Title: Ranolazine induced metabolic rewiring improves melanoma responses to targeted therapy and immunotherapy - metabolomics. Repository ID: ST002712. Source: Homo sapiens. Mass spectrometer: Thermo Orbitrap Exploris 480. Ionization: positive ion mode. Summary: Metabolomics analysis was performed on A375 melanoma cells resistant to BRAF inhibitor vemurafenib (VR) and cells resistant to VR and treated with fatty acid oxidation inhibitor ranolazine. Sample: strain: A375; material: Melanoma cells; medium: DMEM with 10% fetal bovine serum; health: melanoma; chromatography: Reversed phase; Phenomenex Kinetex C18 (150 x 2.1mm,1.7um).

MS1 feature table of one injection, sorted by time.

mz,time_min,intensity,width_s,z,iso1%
115.964,4.03,4.1e5,3,-,-
106.992,4.03,8.3e4,7,-,-
175.018,4.03,6.7e4,4,-,-
171.101,4.03,6.3e4,2,-,-
94.547,4.04,8.7e4,2,-,-
435.295,4.04,8.2e4,5,-,-
155.974,4.04,7.5e4,6,-,-
249.939,4.04,5.8e4,6,-,-
119.523,4.04,5.4e4,5,-,-
99.014,4.04,8.2e5,3,-,-
144.982,4.05,8.9e5,2,-,-
113.029,4.05,1.2e5,3,-,-
83.039,4.05,5.8e4,4,-,-
68.993,4.06,6.7e5,18,-,-
112.520,4.06,2.0e5,4,-,-
432.026,4.06,1.5e5,13,-,-
115.522,4.06,9.0e4,1,-,-
403.249,4.06,6.7e4,7,-,-
111.023,4.06,6.6e4,5,-,-
125.055,4.06,5.9e4,4,-,-
171.101,4.06,5.1e4,3,-,-
115.964,4.06,3.5e5,7,-,-
321.987,4.06,2.1e5,12,-,-
98.015,4.06,1.3e5,4,-,-
403.215,4.06,6.7e4,8,-,-
427.221,4.06,6.3e4,24,-,-
357.952,4.06,5.6e4,4,-,-
192.976,4.06,5.1e4,2,-,-
348.947,4.07,8.1e4,7,-,-
227.410,4.08,1.9e5,3,-,-
129.091,4.08,5.0e4,4,-,-
411.021,4.09,5.5e4,7,-,-
186.185,4.09,4.8e4,3,-,-
119.029,4.10,8.7e4,4,-,-
111.023,4.10,6.5e4,3,-,-
156.066,4.10,5.6e4,2,-,-
99.014,4.10,8.0e5,4,-,-
186.112,4.10,5.7e4,12,-,-
186.076,4.10,4.8e4,3,-,-
113.517,4.11,1.4e5,8,-,-
113.029,4.11,1.2e5,2,-,-
94.547,4.11,1.1e5,5,-,-
85.076,4.11,8.0e4,2,-,-
99.512,4.11,8.9e5,12,-,-
403.249,4.12,6.2e4,7,-,-
112.520,4.13,1.2e5,5,-,-
536.166,4.13,1.1e5,5,-,-
170.081,4.13,4.9e4,5,-,-
241.180,4.13,4.9e4,15,-,-
171.101,4.13,6.0e4,3,-,-
93.004,4.14,1.2e5,15,-,-
90.028,4.14,5.1e4,5,-,-
174.957,4.14,5.1e4,2,-,-
119.528,4.15,6.5e4,13,-,-
261.491,4.15,5.5e4,5,-,-
171.101,4.15,5.3e4,1,-,-
185.117,4.15,5.0e4,6,-,-
158.961,4.15,1.1e6,8,1,4
606.920,4.15,1.7e5,20,-,-
140.069,4.15,6.1e4,3,-,-
131.118,4.15,9.5e5,12,-,-
98.015,4.15,1.4e5,7,-,-
123.964,4.15,5.4e4,26,-,-
90.507,4.16,6.0e5,1,-,-
107.518,4.16,5.1e4,2,-,-
109.023,4.16,9.1e5,10,-,-
99.014,4.16,7.2e5,4,-,-
171.101,4.16,5.2e4,2,-,-
301.474,4.17,2.2e5,18,2,18
113.029,4.17,9.2e4,3,-,-
114.517,4.17,5.2e4,9,-,-
119.029,4.17,9.2e4,4,-,-
94.003,4.17,7.2e4,13,-,-
239.149,4.17,5.8e4,5,-,-
99.014,4.19,7.0e5,2,-,-
199.988,4.19,3.4e5,27,-,-
113.029,4.19,7.3e4,2,-,-
74.531,4.19,6.1e4,16,-,-
242.211,4.19,4.8e4,10,-,-
112.520,4.20,7.8e4,6,-,-
111.024,4.20,6.2e4,5,-,-
227.983,4.20,5.6e4,15,-,-
119.029,4.21,8.4e4,1,-,-
171.101,4.21,6.6e4,2,-,-
403.249,4.21,6.4e4,5,-,-
201.991,4.21,5.0e4,12,-,-
227.408,4.22,1.5e5,6,-,-
227.164,4.23,5.2e4,6,-,-
98.015,4.23,7.0e4,3,-,-
227.128,4.23,4.8e4,5,-,-
171.102,4.24,6.7e4,3,-,-
90.507,4.24,5.2e5,1,-,-
99.014,4.25,6.7e5,2,-,-
403.248,4.25,6.4e4,14,-,-
113.029,4.27,9.0e4,5,-,-
190.993,4.28,1.0e5,22,-,-
90.507,4.28,5.2e5,3,-,-
99.014,4.29,6.5e5,2,-,-
227.410,4.29,1.4e5,4,-,-
197.117,4.29,4.9e4,12,-,-
171.101,4.29,6.5e4,2,-,-
98.510,4.29,9.2e4,6,-,-
112.520,4.30,5.4e4,4,-,-
129.018,4.30,5.7e4,12,-,-
113.029,4.31,9.2e4,3,-,-
119.029,4.31,8.2e4,6,-,-
276.897,4.31,5.0e4,29,-,-
171.101,4.31,6.8e4,2,-,-
114.526,4.31,4.9e4,2,-,-
99.512,4.33,7.8e5,1,-,-
99.014,4.33,6.4e5,3,-,-
90.507,4.33,4.3e5,4,-,-
159.964,4.33,4.8e4,11,-,-
99.512,4.34,7.9e5,4,-,-
119.029,4.34,7.6e4,6,-,-
98.015,4.34,9.8e4,7,-,-
204.967,4.35,5.7e4,24,-,-
318.887,4.35,5.1e4,13,-,-
185.117,4.38,5.4e4,5,-,-
113.029,4.38,8.0e4,6,-,-
171.102,4.38,6.4e4,2,-,-
99.512,4.38,8.3e5,8,-,-
90.507,4.39,3.8e5,2,-,-
98.015,4.39,8.8e4,3,-,-
99.014,4.40,6.5e5,2,-,-
112.520,4.40,6.7e4,5,-,-
171.101,4.40,6.6e4,3,-,-
242.212,4.41,5.0e4,19,-,-
174.112,4.42,5.0e4,25,-,-
304.892,4.42,5.4e4,20,-,-
213.149,4.42,5.3e4,41,-,-
119.029,4.42,5.9e4,7,-,-
99.014,4.44,5.7e5,2,-,-
90.507,4.45,3.9e5,1,-,-
185.117,4.45,5.1e4,6,-,-
90.028,4.46,5.3e4,4,-,-
74.531,4.47,6.1e4,11,-,-
107.518,4.47,5.3e4,2,-,-
119.528,4.49,5.6e4,23,-,-
99.014,4.50,6.0e5,8,-,-
185.117,4.51,5.2e4,3,-,-
84.960,4.51,4.8e4,6,-,-
99.512,4.51,8.1e5,1,-,-
88.023,4.51,5.1e4,8,-,-
113.029,4.52,8.0e4,3,-,-
99.512,4.53,8.9e5,2,-,-
159.964,4.53,4.9e4,3,-,-
194.115,4.54,3.6e5,39,-,-
98.015,4.54,1.1e5,5,-,-
250.612,4.54,5.2e4,7,-,-
171.102,4.56,7.7e4,8,-,-
403.219,4.56,5.0e4,6,-,-
99.512,4.58,8.5e5,2,-,-
185.117,4.59,5.2e4,5,-,-
190.979,4.59,4.9e4,18,-,-
99.512,4.60,8.2e5,1,-,-
119.029,4.60,5.4e4,21,-,-
91.006,4.60,5.2e4,5,-,-
90.507,4.61,3.6e5,5,-,-
99.512,4.61,8.3e5,2,-,-
219.174,4.61,4.9e4,32,-,-
99.014,4.62,5.4e5,6,-,-
98.015,4.62,7.2e4,6,-,-
193.989,4.62,5.2e4,11,-,-
98.016,4.64,5.0e4,5,-,-
99.512,4.65,7.9e5,3,-,-
171.102,4.65,8.6e4,3,-,-
113.030,4.68,8.9e4,5,-,-
111.521,4.68,5.1e4,5,-,-
171.101,4.68,8.0e4,1,-,-
88.023,4.68,6.1e4,11,-,-
171.101,4.71,6.5e4,2,-,-
159.076,4.71,4.8e4,29,-,-
171.102,4.73,7.0e4,2,-,-
110.522,4.74,2.0e5,6,-,-
99.512,4.74,7.1e5,2,-,-
227.407,4.75,8.8e4,2,-,-
90.028,4.75,5.1e4,2,-,-
92.014,4.75,4.8e4,4,-,-
99.512,4.77,8.0e5,1,-,-
98.514,4.77,7.4e4,2,-,-
111.522,4.77,6.6e4,4,-,-
194.116,4.78,2.9e5,2,-,-
98.015,4.78,5.7e4,3,-,-
194.115,4.79,4.0e5,5,-,-
171.101,4.79,8.2e4,3,-,-
90.507,4.79,3.6e5,8,-,-
271.283,4.81,4.8e4,46,-,-
403.250,4.82,6.8e4,36,-,-
227.411,4.83,7.4e4,3,-,-
171.102,4.83,6.5e4,2,-,-
119.528,4.84,4.9e4,5,-,-
88.023,4.85,6.5e4,10,-,-
171.102,4.86,6.4e4,2,-,-
90.507,4.87,3.2e5,8,-,-
110.522,4.87,1.7e5,2,-,-
99.512,4.87,8.6e5,4,-,-
110.522,4.89,1.7e5,2,-,-
111.522,4.91,6.2e4,3,-,-
110.522,4.92,1.5e5,2,-,-
90.507,4.95,3.4e5,3,-,-
99.512,4.96,8.0e5,4,-,-
113.029,4.96,5.8e4,4,-,-
110.522,4.97,1.8e5,2,-,-
99.512,4.99,7.8e5,2,-,-
